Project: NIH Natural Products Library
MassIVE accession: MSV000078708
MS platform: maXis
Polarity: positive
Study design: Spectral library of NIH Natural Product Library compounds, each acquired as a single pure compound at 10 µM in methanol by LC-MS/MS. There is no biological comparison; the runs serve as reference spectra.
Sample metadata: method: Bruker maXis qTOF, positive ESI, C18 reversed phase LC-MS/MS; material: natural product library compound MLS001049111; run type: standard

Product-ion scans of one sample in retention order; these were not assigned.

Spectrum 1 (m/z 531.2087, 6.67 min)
strong (>30%): 108.0842 444.8071 434.2630 105.0048 133.0883 505.1342 492.1259 123.0095 117.0893 134.0959 379.0135 297.8647 217.1312 525.8976 275.2090 200.1614 463.1726 499.6071 278.1886 310.1977 407.4330 260.2657 405.4789 529.4637 365.1890 366.2014 399.2271 461.0890 156.9420 361.9102 419.9821 495.5227 529.3309 286.9809 293.0717 293.1637

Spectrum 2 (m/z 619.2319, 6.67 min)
strong (>30%): 130.1587 315.0857 226.8812 360.3331 171.0696 351.2930 555.0124 182.8929 361.1708 128.9513 276.1971 361.1925 478.3336 178.0004 277.8733 304.8507 317.1204 388.8368 616.9388 603.4288 362.1640 447.2450 301.1886 414.7410 247.2112 359.1025 390.2156 615.2592 323.2530 613.9763 533.2625 422.0280 355.2770 518.1444 312.2693 397.1976

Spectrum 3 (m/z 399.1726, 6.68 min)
strong (>30%): 320.9134 271.1824 287.1171 245.0785 311.2853 114.0788 283.2539 194.8166 163.0772 315.1953 298.7206
medium (5-30%): 201.9464 222.2776

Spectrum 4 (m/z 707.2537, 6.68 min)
strong (>30%): 416.8148 128.9535 371.2921 483.1513 704.9340 414.9721 375.2349 202.9191 647.8578 281.0341 434.0183 184.9767 273.7482 589.3676 453.1402 517.7504 649.4394 640.3115 357.1628 212.1046 392.7832 565.3379 705.4872 585.7397 617.0031 403.2776 549.8433 249.0735 347.2386 352.2075 433.9147 456.3828 371.1541 693.2516 416.8473 257.8631

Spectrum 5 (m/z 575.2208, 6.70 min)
strong (>30%): 293.1654 385.2773 518.7877 441.1583 518.3390 453.9920 161.0931 319.2326 461.2512 446.8157 519.2939 309.1467 311.2570 405.2122 465.2093 287.1324 465.6687 287.8377 312.3184 372.8237 376.9007 393.2137 442.0115 240.9581 573.2919 269.0948 524.8026 572.2440 404.1973 274.7462 171.1112 307.1937 357.1482 394.2122 324.9369 464.2053

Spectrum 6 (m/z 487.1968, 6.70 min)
strong (>30%): 190.9275 279.1653 133.0836 467.8229 455.6941 458.2383 319.1579 428.1708 162.8687 274.1467 95.0840 485.5005 485.1086 184.8819 172.9830 468.1674 292.1557 344.1596 376.1630 426.2456 378.1846 437.2708 451.2481 485.3498 122.9211 371.1577 441.3422 440.2850 449.1620 224.1732

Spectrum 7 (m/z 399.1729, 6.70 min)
strong (>30%): 139.1226 175.0992 336.8585 365.1774 283.2571 304.2948 277.0808 343.2188 161.0956 333.1283 387.2605 163.0644 165.9566 213.0708
medium (5-30%): 106.9018 302.1703

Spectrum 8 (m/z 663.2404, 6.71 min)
strong (>30%): 403.1696 303.8748 290.9153 158.0710 433.2969 378.2039 430.2036 536.6779 437.1834 312.2551 325.2670 374.1815 619.2345 661.4910 663.2468 283.1332 375.1832 184.8846 227.1210 304.9339 351.2033 372.1746 383.8995 602.3681 653.5997 261.1750 311.2539 578.3784 282.3099 402.8220 652.7096 347.8767 605.3270 660.7427 398.8492 631.7582

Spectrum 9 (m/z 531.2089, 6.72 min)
strong (>30%): 529.3714 174.9301 265.9043 452.9225 465.1390 118.0968 467.0511 105.0012 349.1776 317.1688 463.2480 501.3194 524.7598 119.0460 433.9337 189.1517 321.1155 125.0972 156.0675 312.2962 349.2057 485.3262 288.8507 460.2585 409.1125 220.8414 264.7210 366.1886 417.6548 528.3862 279.1510 401.1686 521.9914 344.3985 412.4000 255.1527

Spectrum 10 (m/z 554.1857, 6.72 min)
strong (>30%): 470.7575 302.7819 139.0353 185.0924 447.2838 128.9576 166.8161 187.0362 318.2047 180.0555 174.1387 223.0920 496.3585 505.3418 510.2491 529.3540 298.8639 405.1568 205.1272 313.1746 331.2120 213.1050 161.0925 372.1772 487.3628 171.1236 299.2012 371.1450 243.1186 334.9314 357.1426 385.2604 469.6570 294.8177 315.1976 207.1303

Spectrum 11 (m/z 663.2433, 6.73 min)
strong (>30%): 307.1752 311.2476 139.0752 587.8829 346.7813 661.0270 159.1067 309.2005 322.0720 377.1720 163.0766 314.9044 223.0861 240.9203 376.3316 226.9433 309.2543 311.2876 377.2241 470.7748 184.8785 354.8894 379.2756 309.0478 546.3233 573.2758 310.1965 375.1627 464.2681 598.1871 371.1604 440.2084 612.0374 219.1145 661.4724 367.3969

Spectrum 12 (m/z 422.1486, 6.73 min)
strong (>30%): 250.1433 207.1676 235.1139 109.1021 121.0983 135.1160 153.0562 208.1251 224.9120 373.3069 420.2783 163.1096 125.0571 304.2104 268.1451 401.1885
medium (5-30%): 142.9464 375.1897 310.1630 191.1084 210.1114 311.1682 163.0308 252.1667 167.0630 136.8171 289.2060
weak (<5%): 294.2336 330.1298

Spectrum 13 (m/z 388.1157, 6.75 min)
strong (>30%): 148.1098 276.1164 167.1057 149.0933 194.1142 133.0840 107.0878 121.1027 177.1124 169.1222 296.3370 281.0831 166.1203 146.9021 176.1073 216.0940
medium (5-30%): 132.0866 149.1153 150.0963 230.1357 325.3127 277.1197 125.0572 212.1270 354.3760 223.0653 328.2341 131.0909 319.1179 198.9181 123.1172

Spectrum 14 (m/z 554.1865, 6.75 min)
strong (>30%): 313.1867 551.6359 233.1284 308.1493 512.1257
medium (5-30%): 176.1088 377.2203 206.1719 251.0965 117.9736 310.1720 466.1098 551.3657 235.0865 437.9898 505.3650 184.8840 282.9716 159.0831 312.2436 505.3337 264.9284 468.6829 337.1023 379.1982 551.4059 552.3972 291.2031 313.2150 550.3829 158.9676 550.9760 385.1785

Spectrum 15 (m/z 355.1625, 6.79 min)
strong (>30%): 183.0962 305.1388 165.0961 213.9198 221.9406 253.8959 155.1022 243.8087 293.1224 307.6960 353.1901 343.1300 225.9944
medium (5-30%): 119.9841

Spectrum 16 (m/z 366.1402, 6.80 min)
strong (>30%): 148.1076 121.1029 131.0889 167.1060 363.2552 195.1192 134.0980 96.0441 105.9797 147.1076 194.1197 166.1309 177.1117
medium (5-30%): 149.1185 111.0464 124.1155 212.1217 213.1317
weak (<5%): 186.1911

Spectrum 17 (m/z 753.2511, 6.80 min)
strong (>30%): 711.3743 709.3748 710.3782 712.3806 388.2462
medium (5-30%): 713.3754 677.2822 286.8456 385.1727 262.2438 283.3038 457.2245 477.2542 194.1169 389.2427 343.2111 393.1812 474.2761 487.1664 359.3359 370.1918 273.1752 390.7893 524.8250 296.8621 633.0240 276.1207 475.2822 711.4479 166.9914 457.3224 477.3281 637.2775 383.2171 236.1716 314.9476

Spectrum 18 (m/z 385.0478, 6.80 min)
strong (>30%): 276.1180 296.3206 203.0109 204.0119 149.0913 257.0772 148.1155 131.0866 157.9483 327.1792 358.4122 111.0401 129.9861 231.0127
medium (5-30%): 105.0679 382.4460 128.1005 329.1731 163.9932 194.1090 132.0866 369.2733 121.1029 123.0800 205.0052 235.9117 157.9933 232.0211 248.0317 343.1190 236.1992

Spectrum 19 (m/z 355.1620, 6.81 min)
strong (>30%): 101.0430 183.1135 113.0839 183.0919 101.9818 135.0030 312.1459
medium (5-30%): 191.0979

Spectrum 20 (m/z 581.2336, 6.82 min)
strong (>30%): 302.2086
medium (5-30%): 303.2116 276.9846 339.2589 381.1589 219.1181 175.0755 302.1304 305.1598 142.9349 395.1847 128.9557 311.2534 385.1732 401.2216 190.0813 294.1900 483.3828 304.2356 313.2722 579.2927 302.1503 463.2536 521.3610 579.3464 520.2982 291.8869 304.2079 565.5172 578.6462 301.1331 411.1976 543.2310 578.3446 302.1406 382.2243

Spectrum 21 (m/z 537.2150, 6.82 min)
strong (>30%): 304.1558 179.0959 219.1446 312.2549 355.0441 245.1157 249.1142 242.1087 282.1761 176.1014 311.2569 223.1402 378.2386 226.1262 265.1429 535.3277 142.9516 160.9036 367.2130 111.0444 493.0620 112.0112 322.1622 433.1932 261.2007 305.1598 306.8588 306.9076 339.1050 434.2999 173.0719 493.3095 533.8320 286.1518 453.3051 386.1879

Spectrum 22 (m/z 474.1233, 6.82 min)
strong (>30%): 202.1202 147.1174 362.1578 159.1211 220.1247 175.1097 414.2569 367.1996 118.0647 239.1171 472.3667 174.1261 202.1457 120.0867 238.1405 116.0621 415.2610 148.1181 193.1154 119.0507 134.0727 177.1064 302.1400
medium (5-30%): 447.2572 121.0898 471.3680 173.0955 129.8749 166.1361 203.1269 339.7870 162.0898 177.0164 280.1570 384.6992 105.0720

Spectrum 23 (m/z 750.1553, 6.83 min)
strong (>30%): 709.3781 712.3761 710.3734 711.3748 693.3420
medium (5-30%): 653.3160 119.0529 506.5482 268.1655 695.3455 706.7206 219.0533 315.0572 694.3511 603.0421 653.8895 637.2826 170.8847 632.4284 293.1702 329.8524 387.2094 557.1849 694.3621 390.2349 487.1773 514.6614 709.6337 609.3291 748.4188 282.8317 716.2659 147.0738 331.1422 390.3253 490.1847

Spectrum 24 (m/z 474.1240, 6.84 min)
strong (>30%): 302.1349 414.2585 202.1228 175.1126 119.0462 174.1241 176.1144 238.1378 220.1319 317.8859 216.1085 161.1131 362.1544
medium (5-30%): 242.1152 415.2620 109.0587 157.1012 226.1143 359.1245 312.1773 120.0529 148.1147 193.1195 178.1328 335.2308 147.1172 203.1229 220.0499 291.1153 151.0686 158.0908 103.8534 133.1064 354.2358 203.0974 214.1206

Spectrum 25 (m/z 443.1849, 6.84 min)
strong (>30%): 238.9200 353.6776 363.1222 358.2650 127.1089 187.1373 357.1583 436.2179 315.7143 409.0569 149.0207 185.1307 316.2981 382.1073 209.1234 367.1993 328.9129 256.1779 333.0480 334.1967 424.2831 380.0015 441.0741 422.8127 440.2343
medium (5-30%): 218.1086 147.1171 354.0490

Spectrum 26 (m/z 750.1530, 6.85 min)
strong (>30%): 709.3802 710.3737 711.3846
medium (5-30%): 712.3793 385.1830 693.3561 653.3121 697.3544 695.3461 709.2444 237.0900 447.1558 167.9752 270.9722 410.2453 697.3071 386.1680 694.3512 413.1246 654.3114 387.2013 390.2660 253.0592 709.5005 186.8923 191.1445 225.8716 539.3178 598.2711 271.0836 471.3373 520.2795 640.7083 302.2252 509.2614 636.0317

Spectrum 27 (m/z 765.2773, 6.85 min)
strong (>30%): 312.2722 184.8900 226.1828 398.8248 326.8875 281.1537 313.1803 468.7655 694.3723 284.8438 432.9650 263.1663 293.2143 347.2825 372.1625 441.8896 636.3981 362.1443 371.1611 468.8690 609.7953 685.8239 488.7576 583.8808 360.9409 202.9953 385.1752 538.3799 377.2519 449.7648 501.1198 401.1773 403.1530 425.2676 742.0828 283.3539

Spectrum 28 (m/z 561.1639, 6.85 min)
strong (>30%): 230.1150 310.3058 165.0833 361.1225 559.3831 372.1664 395.2239 526.3395 146.0713 451.9919 474.3235 279.9635 184.8978 503.3366 178.1195 189.0918 281.1737 289.1828 357.1470 371.1649 385.1870 387.2287 447.1895 368.2259 501.3204 285.1255 117.0934 501.3783 269.8104 345.2123 389.1973 367.2235 502.9973 223.1460 309.1989 558.7311

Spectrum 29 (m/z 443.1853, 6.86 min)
strong (>30%): 111.0464 116.0534 184.8816 323.2524 156.9941 435.7690 121.0043 181.0213 202.9924 144.0911 207.1479 406.8901 440.7105 371.1534 385.1830 428.2320 137.1505 387.1699 147.1195 210.0887 331.1546 404.9052 345.1568 414.8659 353.6800 351.3081
medium (5-30%): 242.0403 199.1880

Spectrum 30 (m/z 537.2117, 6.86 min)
strong (>30%): 385.1635 423.1974 327.1394 204.9224 239.0954 161.0928 501.2357 491.3703 439.3244 172.0965 223.1430 195.2109 144.0816 182.0832 361.9360 453.9574 117.0331 171.0823 230.7766 482.0748 173.0691 360.1964 452.3347 229.1107 369.2119 381.2674 422.1458 299.8287 458.3144 353.2796 364.2950 383.1857 535.4053 205.1333 213.0938 307.1130

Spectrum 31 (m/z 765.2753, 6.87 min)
strong (>30%): 273.1783 371.8170 237.1696 251.1221 763.4544 184.9005 429.2581 569.3379 133.0903 175.1411 417.2733 475.2862 359.3130 371.1610 401.1534 289.9753 693.6591 255.0451 658.5386 194.9968 344.9054 446.6966 763.6312 545.2828 281.9318 226.9527 307.2596 720.4633 247.2139 326.0208 643.6891 658.3650 163.1963 537.4105 548.0422 765.2711

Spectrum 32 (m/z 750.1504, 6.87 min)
strong (>30%): 709.3775 711.3829 710.3820 712.3785 693.3460
medium (5-30%): 653.3021 695.3600 694.3439 576.2399 341.1602 387.2076 170.0997 251.1442 362.9364 631.4236 328.7397 537.4197 680.4648 480.3154 706.1697 713.4023 385.1726 523.2436 711.9783 211.1285 311.2461 427.2564 300.1562 383.1896 464.0245 540.9645 565.3173 709.2460 240.8528 256.8441 295.1908

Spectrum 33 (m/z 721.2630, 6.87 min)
strong (>30%): 443.3008 601.4248 107.9619 690.3188 515.7315 135.0006 374.3043 437.3285 527.3719 396.9113 719.4220 378.0138 383.1834 385.1754 553.3808 164.9171 656.8339 203.0747 324.7714 389.8021 649.2200 521.4059 355.2838 381.7261 407.3238 712.6211 565.8528 610.5672 226.9437 362.2958 538.0290 559.4041 373.1615 430.1163 436.1929 718.4667

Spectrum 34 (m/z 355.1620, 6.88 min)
strong (>30%): 139.0286 317.2795 201.0040 123.1153 208.9250

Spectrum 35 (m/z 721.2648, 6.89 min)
strong (>30%): 696.4406 385.2888 145.1228 615.5251 213.0126 343.1190 303.1499 397.2765 420.8631 303.2885 263.2891 515.1400 543.8016 332.8884 491.2736 717.9499 330.1591 355.2805 601.4009 371.1559 372.1764 375.1405 717.5180 146.0954 381.1705 411.1571 377.1864 499.3529 580.3134 184.8898 359.8681 365.2722 400.7432 449.1364 563.3514 663.4360

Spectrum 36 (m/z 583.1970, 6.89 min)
strong (>30%): 581.3428 150.9341 207.1168 112.8829 140.0820 175.1351 107.9661 449.3304 371.1767 184.8898 428.3806 447.2740 117.0892 329.1839 382.2593 303.2227 239.9118 243.9548 574.3881 564.3770 387.2172 548.3688 449.1828 261.0141 505.3080 579.8244 331.2201 544.3076 311.2919

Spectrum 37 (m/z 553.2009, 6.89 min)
strong (>30%): 313.1824 551.6345 122.0972 264.0713 103.0559 161.0601 187.0993 372.2664 161.0904 488.3048 369.2318 214.9516 218.9561 314.1819 332.1009 469.3305 177.0879 260.9272 379.1797 390.8956 550.6456 184.8903 223.0985 312.2478 385.1794 505.3483
medium (5-30%): 310.3340 326.8589 234.9467 487.2850 217.1134 551.4072 438.2199
weak (<5%): 431.4406 487.2542

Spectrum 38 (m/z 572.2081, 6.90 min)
strong (>30%): 331.2203 331.2081 447.2843 570.3951 505.3416 273.1686 117.0935 277.1436 569.2994 527.9575 233.1746 235.8628 137.0620 165.0450 99.0446 164.1284 357.2752 158.9554 287.0513 175.1413 157.1189 234.1481 294.1695 488.3708 514.3091 389.2603 161.0551 172.1253 326.1648 551.5007 312.2971 371.2299 379.2231 389.2250 435.1920 249.1832

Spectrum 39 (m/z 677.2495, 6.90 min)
strong (>30%): 481.2694 207.0965 246.1981 304.9754 226.9469 431.0541 560.6290 616.3599 338.3613 388.2479 200.9391 677.2449 642.9390 371.1728 254.1497 421.2878 393.2365 437.6577 554.1306 159.1161 177.1196 532.9769 205.8810 375.3025 609.1373 672.5873 675.4136 529.3303 340.2127 455.8467 521.8018 667.0294 151.9678 184.8898 453.1143 565.2237

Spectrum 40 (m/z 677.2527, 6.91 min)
strong (>30%): 481.2527 142.9347 346.7929 351.2288 291.8559 414.4766 177.0877 639.3234 531.1308 266.9703 390.2658 673.2917 243.1236 386.1757 626.9238 398.2406 574.9648 620.1697 650.6405 102.9992 324.7620 379.2297 485.3577 190.9739 251.0369 402.8292 642.0639 643.6030 458.7361 616.3641 618.4857 180.1012 503.2382 531.0529 612.3633 671.2709
